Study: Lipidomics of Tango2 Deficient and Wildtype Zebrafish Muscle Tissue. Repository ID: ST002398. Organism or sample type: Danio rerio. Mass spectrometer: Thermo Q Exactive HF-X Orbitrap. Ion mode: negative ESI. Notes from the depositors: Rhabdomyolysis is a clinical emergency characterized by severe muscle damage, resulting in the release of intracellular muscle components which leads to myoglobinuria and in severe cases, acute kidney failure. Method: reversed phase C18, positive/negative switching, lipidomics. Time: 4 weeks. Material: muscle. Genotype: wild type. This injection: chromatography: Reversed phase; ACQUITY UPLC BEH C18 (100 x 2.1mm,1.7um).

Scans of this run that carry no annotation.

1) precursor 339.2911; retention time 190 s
data = [(60.9302,2),(96.9583,1),(172.8401,1),(173.9040,1),(183.0116,2),(184.0191,1),(215.0307,6),(215.0572,2),(252.9871,1),(278.9858,1),(298.9937,1),(318.9789,1),(325.7821,1),(339.2910,100)]

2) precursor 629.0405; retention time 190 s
data = [(103.9448,2),(219.0015,8),(276.0258,2),(629.0394,100)]

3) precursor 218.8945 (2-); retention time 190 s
data = [(52.3312,17),(60.5747,28),(70.2242,17),(102.0435,16),(103.7598,16),(132.9902,23),(135.0256,18),(154.9918,29),(170.9873,39),(173.9011,16),(174.9901,100),(175.0372,55),(178.9930,78),(190.9918,50),(198.9818,62),(199.0000,88),(206.6696,16),(231.9137,16)]

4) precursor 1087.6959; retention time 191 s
data = [(140.1466,7),(281.2491,100),(283.0206,6),(354.9195,8),(433.6846,7),(506.3269,25),(519.2584,8),(996.7107,9)]

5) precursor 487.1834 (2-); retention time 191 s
data = [(58.3573,7),(60.7925,10),(61.8815,7),(73.0398,71),(82.4445,7),(85.0394,7),(112.4216,9),(173.0580,9),(215.5035,9),(215.5573,30),(215.5949,40),(215.6237,12),(215.6802,7),(259.1070,100),(283.5298,9),(301.7099,15),(426.9878,8),(487.1844,64)]

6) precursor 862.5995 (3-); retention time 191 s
data = [(215.0592,100),(215.0859,53),(392.1320,11),(1797.2230,13),(2370.8652,13)]

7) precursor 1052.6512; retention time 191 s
data = [(83.9410,6),(356.8764,7),(510.1893,7),(531.3010,100),(666.5079,8),(703.4316,14),(786.6483,9)]

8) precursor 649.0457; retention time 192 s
data = [(60.9244,3),(63.0723,1),(98.0173,1),(154.0615,2),(182.1894,1),(213.0143,3),(216.0270,1),(256.7593,1),(266.1263,1),(347.0126,3),(367.0232,2),(387.0244,2),(435.0233,17),(521.0207,2),(580.0536,2),(629.0402,3),(649.0462,100)]

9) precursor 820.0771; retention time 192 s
data = [(121.9963,15),(217.7857,77),(253.1853,14),(366.2599,15),(505.7343,17),(820.0767,100)]

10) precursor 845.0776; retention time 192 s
data = [(72.9919,33),(77.9275,37),(270.1527,39),(301.7030,57),(328.6666,50),(345.9074,44),(411.9778,39),(473.8136,44),(845.0762,100)]

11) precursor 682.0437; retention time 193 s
data = [(78.9581,76),(143.0107,25),(213.0145,33),(215.8097,74),(285.1269,7),(453.0334,100),(650.0525,13),(653.2991,9),(682.0413,42)]

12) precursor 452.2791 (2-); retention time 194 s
data = [(56.8288,1),(60.9257,5),(70.3868,1),(78.9580,8),(93.3351,1),(102.3409,1),(114.4052,1),(123.9142,1),(125.8727,3),(126.8803,6),(168.0424,2),(188.5516,1),(233.0229,1),(255.2333,100),(363.2320,2),(412.0099,2)]

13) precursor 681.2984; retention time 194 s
data = [(60.9264,11),(78.9580,100),(143.0108,8),(213.0151,18),(229.0109,5),(285.1272,15),(447.1359,11),(452.0364,17),(453.0350,36),(653.3027,21),(681.2997,39)]

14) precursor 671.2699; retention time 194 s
data = [(59.9301,89),(150.8798,92),(206.9576,95),(326.6787,100),(550.6031,83),(629.4894,94)]

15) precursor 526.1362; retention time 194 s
data = [(54.9276,2),(78.9583,3),(125.8725,68),(126.8804,39),(141.8674,13),(155.8831,6),(157.8624,15),(159.8785,4),(168.8916,8),(196.0385,3),(201.9744,3),(242.2202,2),(329.2503,9),(453.1065,100)]

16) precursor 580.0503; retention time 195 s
data = [(76.9005,1),(78.9579,1),(158.9819,1),(224.0685,1),(309.7056,1),(367.0342,8),(491.0447,1),(534.1318,1),(559.0400,2),(560.0449,2),(580.0501,100)]

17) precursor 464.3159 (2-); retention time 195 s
data = [(58.2045,3),(60.6733,5),(78.9580,100),(113.2926,3),(122.8923,3),(126.6608,3),(137.1007,3),(145.5299,3),(152.9959,4),(168.0426,36),(195.7674,3),(216.8196,19),(229.4524,4),(267.2334,24),(301.7059,4),(375.2306,23),(393.2442,5),(464.3160,99)]

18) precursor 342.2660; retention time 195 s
data = [(51.0508,1),(72.0443,5),(74.0237,100),(75.9783,1),(116.0345,42),(127.0020,1),(216.8178,9),(224.0865,1),(280.2713,1),(302.9881,2),(322.0028,1),(322.9902,1),(332.6656,1),(342.2656,12)]

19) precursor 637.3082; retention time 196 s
data = [(60.8991,6),(78.9580,100),(86.9905,2),(110.8892,2),(148.0587,3),(177.0916,2),(215.1261,34),(267.1154,3),(285.1251,12),(351.1703,4),(369.1854,7),(373.4155,3),(431.1415,4),(578.8393,3),(637.3074,86)]

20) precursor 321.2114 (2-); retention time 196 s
data = [(57.0332,1),(60.6548,1),(79.9563,1),(86.2935,1),(96.9592,52),(164.7173,1),(191.1433,1),(217.0839,5),(240.9872,1),(252.9902,1),(254.9866,1),(259.2071,3),(277.2191,4),(280.9834,1),(281.8949,1),(300.9868,3),(306.7195,1),(321.2109,100)]

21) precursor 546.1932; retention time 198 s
data = [(60.9253,24),(60.9283,12),(70.8909,14),(87.9249,14),(103.9194,34),(146.9741,95),(150.0412,30),(152.9953,18),(190.9644,100),(216.9198,15),(217.9212,34),(235.9305,21),(301.7038,31),(402.1481,13),(429.1780,22),(473.1662,22),(473.5220,14)]

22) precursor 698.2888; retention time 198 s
data = [(59.9370,9),(61.9873,100),(113.0815,8),(147.0672,9),(172.1912,8),(215.9034,15),(215.9283,77),(247.0629,9),(324.2567,9),(441.7489,8)]

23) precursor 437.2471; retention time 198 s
data = [(63.9720,10),(68.0526,10),(92.9190,11),(99.9906,13),(152.9953,15),(160.8417,45),(161.9635,11),(162.8385,100),(255.2332,89),(266.2950,12),(376.9843,25),(396.9905,16),(416.8935,15),(417.0024,17)]

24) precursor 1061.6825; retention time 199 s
data = [(255.2332,59),(281.2487,100),(480.3083,27),(506.3275,25),(592.0503,8),(743.7017,10),(877.2769,8),(945.2865,9)]

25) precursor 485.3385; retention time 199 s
data = [(78.9582,2),(96.9593,2),(99.9253,1),(136.9992,4),(152.9957,2),(155.9517,1),(157.0056,1),(196.0380,1),(214.0492,4),(288.2931,100),(424.9890,2),(485.3385,1)]

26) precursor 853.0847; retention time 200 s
data = [(60.6329,17),(213.0139,14),(217.4854,50),(217.5113,21),(425.8828,11),(853.0873,100)]

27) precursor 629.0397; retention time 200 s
data = [(51.0638,2),(60.9245,2),(60.9276,5),(148.9434,2),(165.1096,2),(217.0833,2),(301.7101,4),(351.6515,2),(459.0157,2),(521.5913,2),(609.0423,2),(629.0395,100)]

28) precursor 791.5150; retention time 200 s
data = [(60.9212,9),(60.9243,12),(73.0629,6),(135.1261,6),(177.9121,7),(228.2839,6),(277.2176,100),(513.2919,9),(702.6920,12),(791.5166,46)]

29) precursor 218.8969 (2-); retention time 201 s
data = [(60.9281,13),(60.9313,15),(60.9343,16),(87.2540,12),(89.0239,11),(106.4940,12),(135.0241,17),(151.0003,11),(154.9925,21),(170.9873,35),(174.9895,100),(175.0375,26),(178.9922,49),(179.0096,14),(190.9913,36),(198.9822,61),(199.0000,73),(199.0172,15)]

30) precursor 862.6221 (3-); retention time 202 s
data = [(217.5714,100),(218.0148,15)]

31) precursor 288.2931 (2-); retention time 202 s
data = [(60.9264,1),(66.5962,1),(135.6987,1),(240.9889,1),(249.6951,1),(267.9933,1),(268.9815,1),(288.2930,100)]

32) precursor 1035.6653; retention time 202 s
data = [(239.8057,11),(255.2332,100),(301.7117,25),(480.3117,49),(854.3065,16)]

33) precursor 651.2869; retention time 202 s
data = [(53.0077,5),(60.9213,10),(60.9248,10),(78.9581,40),(88.0392,6),(96.9689,5),(100.9413,5),(213.0149,6),(447.1349,100),(651.2891,38)]

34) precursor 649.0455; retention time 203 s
data = [(52.0519,1),(154.0615,3),(213.0143,3),(215.8256,2),(215.8505,10),(347.0146,1),(387.0266,2),(434.0227,1),(435.0230,17),(501.0184,1),(580.0489,2),(599.0436,2),(601.4786,1),(629.0409,4),(649.0459,100)]

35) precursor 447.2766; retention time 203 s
data = [(60.9303,27),(78.9579,52),(139.9306,13),(149.0002,44),(170.1134,13),(215.8042,24),(215.8374,100),(217.2209,14),(242.8082,14),(301.7030,31),(406.9897,21)]

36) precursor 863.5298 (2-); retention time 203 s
data = [(128.1289,38),(148.2275,37),(301.6562,100),(321.6239,43),(367.0131,51),(435.0204,68)]

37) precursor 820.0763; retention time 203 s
data = [(60.9239,38),(65.8944,13),(106.9189,13),(150.8915,14),(367.2089,15),(701.7143,24),(820.0792,100)]

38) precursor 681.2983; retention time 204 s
data = [(59.9042,8),(60.9244,15),(60.9275,9),(78.9581,100),(93.0852,7),(285.1266,16),(351.9437,7),(447.1346,18),(453.0320,9),(497.5724,7),(653.3028,25),(681.2977,66)]

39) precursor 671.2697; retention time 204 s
data = [(64.9951,10),(79.9779,9),(215.7999,100),(215.8255,21),(671.2701,20)]

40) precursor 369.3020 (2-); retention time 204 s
data = [(52.5299,1),(60.8539,2),(70.8330,1),(74.0632,1),(81.5032,1),(110.2634,1),(123.6629,1),(153.6870,1),(215.2673,14),(232.7747,1),(301.7079,2),(307.3018,11),(308.9987,1),(328.9885,3),(339.2805,1),(348.9952,2),(351.2914,55),(369.3020,100)]

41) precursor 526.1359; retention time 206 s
data = [(125.8725,53),(126.8803,32),(139.8890,2),(141.8674,11),(155.8835,6),(157.8626,14),(159.8783,4),(168.8908,7),(183.8798,1),(197.8952,2),(215.1543,2),(215.1802,12),(329.2508,1),(453.1066,100),(526.1356,1)]

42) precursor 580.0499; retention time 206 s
data = [(60.9270,2),(78.9577,2),(215.1180,1),(215.1363,1),(215.1713,1),(218.9182,1),(238.0454,1),(308.8503,1),(367.0353,7),(460.1401,1),(491.0482,1),(491.8998,1),(559.0340,2),(560.0432,2),(571.8069,1),(580.0501,100)]

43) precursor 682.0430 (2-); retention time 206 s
data = [(60.9224,12),(63.1887,6),(72.1463,6),(78.9581,100),(119.4802,6),(122.2534,6),(163.9990,6),(167.9705,7),(174.4613,6),(194.5666,6),(213.0157,10),(453.0343,21),(453.2247,7),(625.5257,7),(653.3049,17),(654.3043,13),(682.0518,8),(702.6162,10)]

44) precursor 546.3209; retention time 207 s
data = [(78.9582,5),(103.9195,3),(140.0112,3),(146.9743,15),(152.9953,4),(190.9642,14),(214.0492,4),(217.9206,3),(281.2488,17),(349.2752,100),(364.4103,2),(429.1692,4),(473.1645,4),(501.5705,3),(516.6576,3)]

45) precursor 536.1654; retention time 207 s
data = [(66.0763,16),(78.9579,25),(90.0070,15),(101.0229,16),(107.0273,17),(122.8932,46),(140.9452,19),(141.9109,24),(148.9090,68),(180.9361,100),(281.2496,62),(285.3400,17),(301.7132,21),(333.0853,17),(419.1479,42),(463.1366,31),(516.2513,25)]

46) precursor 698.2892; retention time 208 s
data = [(50.9469,8),(60.8937,19),(61.9873,77),(99.0960,8),(101.1135,8),(215.1254,100),(215.1515,23),(216.8168,10),(247.1707,9),(518.1503,9),(686.9548,8)]

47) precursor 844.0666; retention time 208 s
data = [(60.9229,100),(74.0617,39),(125.0654,32),(702.7540,48)]

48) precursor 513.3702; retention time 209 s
data = [(78.9580,5),(152.9953,2),(168.0426,2),(215.1876,8),(224.0696,8),(242.0801,2),(288.2932,100),(513.3688,6)]

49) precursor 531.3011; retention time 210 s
data = [(60.9259,1),(60.9289,1),(66.0337,1),(96.9594,5),(107.1045,1),(124.8329,1),(129.8660,1),(226.7990,1),(281.2495,1),(282.2505,1),(301.7108,2),(389.0407,1),(399.0305,1),(410.7368,1),(456.6588,1),(458.1021,1),(531.3005,100)]

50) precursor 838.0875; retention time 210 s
data = [(60.9226,69),(448.9737,29),(458.5124,29),(701.9193,67),(838.0781,100)]

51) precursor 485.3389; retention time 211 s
data = [(78.9581,5),(140.0110,3),(152.9957,1),(196.0378,9),(214.0483,2),(288.2932,100),(485.3421,6)]

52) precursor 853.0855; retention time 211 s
data = [(60.9305,17),(85.9578,7),(215.0096,11),(215.0348,100),(290.8849,7),(442.8748,6),(623.5152,7),(816.3785,6),(853.0885,52)]

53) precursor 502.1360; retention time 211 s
data = [(75.9537,3),(125.8725,62),(126.8803,33),(132.0880,2),(141.8676,10),(155.8834,6),(157.8627,16),(168.8917,11),(277.2196,3),(305.2501,2),(429.1065,100)]

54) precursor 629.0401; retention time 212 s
data = [(50.0551,1),(210.8815,1),(253.0979,1),(442.9689,1),(481.0059,2),(609.0283,2),(629.0397,100)]

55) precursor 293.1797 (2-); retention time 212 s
data = [(59.1323,1),(60.5730,1),(73.5483,1),(91.8568,1),(92.9941,1),(96.9592,51),(116.1058,1),(117.7745,1),(117.8979,1),(216.9879,1),(219.0951,3),(244.9823,1),(252.9868,4),(272.9991,4),(293.1798,100)]

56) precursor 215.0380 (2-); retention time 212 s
data = [(59.8339,11),(60.5745,18),(82.4630,12),(96.9590,12),(116.9947,14),(125.8725,84),(128.9951,26),(153.1279,29),(157.8628,16),(159.0421,20),(166.9922,83),(182.8600,93),(194.9873,100),(195.0071,27),(197.1182,14),(219.0919,29),(219.1175,19),(238.3017,10)]

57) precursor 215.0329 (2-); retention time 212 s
data = [(60.8745,19),(116.9947,15),(125.0960,13),(125.8722,72),(128.9951,31),(153.1287,15),(153.4647,9),(157.8624,29),(159.0430,20),(166.9924,49),(167.0082,15),(170.9459,9),(171.1021,16),(182.8597,70),(194.9875,100),(195.0064,20),(196.8597,12),(197.1183,26)]

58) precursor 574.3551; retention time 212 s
data = [(78.9580,19),(81.0604,2),(118.0582,2),(152.9958,6),(161.9206,2),(168.0432,3),(192.1208,2),(215.1751,30),(224.0695,22),(225.0728,2),(226.0460,2),(236.0733,2),(288.2931,52),(289.2965,73),(349.2755,100),(513.3740,4),(514.3745,20),(574.3509,6)]

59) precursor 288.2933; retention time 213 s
data = [(60.9273,1),(267.9923,1),(268.9847,1),(288.2930,100)]

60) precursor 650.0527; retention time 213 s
data = [(183.0747,3),(213.0146,20),(339.3936,4),(379.2319,4),(435.0237,10),(436.0240,9),(650.0507,100)]

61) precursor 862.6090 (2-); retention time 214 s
data = [(60.9269,79),(63.2460,35),(63.6909,35),(68.3256,38),(107.3756,35),(150.6813,35),(155.6953,33),(213.0152,63),(225.4779,40),(301.6569,100),(386.7147,35),(512.4125,35),(702.7206,71)]

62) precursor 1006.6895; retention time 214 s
data = [(161.0417,7),(196.0373,12),(230.2828,8),(281.2503,27),(288.2933,100),(478.2938,9),(485.3375,23),(702.8190,12),(844.1671,9)]

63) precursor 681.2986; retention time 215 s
data = [(60.9259,20),(72.0911,7),(78.9580,100),(143.0110,15),(213.0145,31),(285.1255,13),(290.0259,9),(447.1361,10),(452.0384,28),(453.0324,41),(653.3041,21),(681.2986,51)]

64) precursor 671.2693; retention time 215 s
data = [(63.9887,96),(72.0978,100),(138.8876,91),(213.0584,92),(507.4522,89)]

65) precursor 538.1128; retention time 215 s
data = [(60.9265,12),(125.8725,49),(126.8804,16),(129.0078,6),(141.8675,11),(157.8623,14),(168.8916,8),(196.0374,10),(288.2938,21),(374.1861,5),(429.1063,100),(506.9958,6),(535.2600,6)]

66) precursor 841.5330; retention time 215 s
data = [(60.9223,46),(78.0140,27),(190.9008,27),(283.2450,31),(327.2344,75),(331.1811,28),(515.5557,30),(622.1119,28),(702.5218,44),(841.5323,100)]

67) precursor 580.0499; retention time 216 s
data = [(67.9090,1),(78.9580,1),(152.1239,1),(215.2576,9),(367.0360,8),(404.7928,1),(427.2867,1),(491.0428,1),(559.0367,2),(560.0394,2),(580.0500,100)]

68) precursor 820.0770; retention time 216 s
data = [(60.9220,22),(60.9249,26),(136.0904,16),(400.2888,17),(501.2707,17),(702.5122,34),(820.0849,100)]

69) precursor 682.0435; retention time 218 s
data = [(56.9940,5),(58.8896,4),(78.9580,41),(143.0110,18),(170.1009,4),(213.0140,43),(215.9663,20),(215.9932,23),(229.0099,7),(239.0119,8),(285.1285,4),(403.0300,5),(453.0332,100),(520.5045,5),(650.0555,9),(654.2978,4),(682.0456,50)]

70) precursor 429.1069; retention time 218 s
data = [(125.8724,49),(126.8803,77),(128.9886,1),(135.0309,1),(142.8756,2),(157.8626,8),(183.8790,1),(215.9787,10),(267.9444,1),(278.9625,1),(330.9964,2),(338.9775,1),(362.0157,1),(368.9982,2),(388.9968,2),(408.9885,2),(413.6852,1),(429.1062,100)]

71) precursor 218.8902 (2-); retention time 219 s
data = [(60.6397,28),(79.1130,14),(85.0722,12),(113.3184,12),(129.8668,14),(132.9900,15),(154.9920,22),(160.8420,38),(161.3537,12),(170.9881,33),(174.9897,100),(175.0372,29),(178.9930,55),(190.9931,39),(198.9809,60),(199.0000,79),(199.0176,12),(217.3669,87)]

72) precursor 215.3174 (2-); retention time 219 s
data = [(55.4640,6),(60.8149,13),(96.9592,6),(116.9946,8),(125.8725,100),(126.8807,8),(128.9948,16),(140.0408,7),(153.1278,14),(157.8621,34),(159.0422,11),(166.9921,31),(167.0086,6),(171.1021,12),(182.8594,66),(194.9878,62),(195.0066,10),(197.1180,9)]

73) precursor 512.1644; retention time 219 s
data = [(103.9193,28),(121.8534,11),(122.8934,28),(123.9010,16),(125.1595,13),(141.9113,21),(148.9090,47),(180.9357,100),(194.8756,12),(285.7059,14),(287.2868,56),(395.1458,76),(439.1346,33)]

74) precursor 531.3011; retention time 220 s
data = [(77.0846,1),(96.9594,5),(127.8695,3),(135.0304,2),(215.7550,6),(217.8419,1),(249.7455,1),(267.0732,2),(282.2540,2),(295.8878,1),(371.8254,1),(458.1232,6),(531.3008,100)]
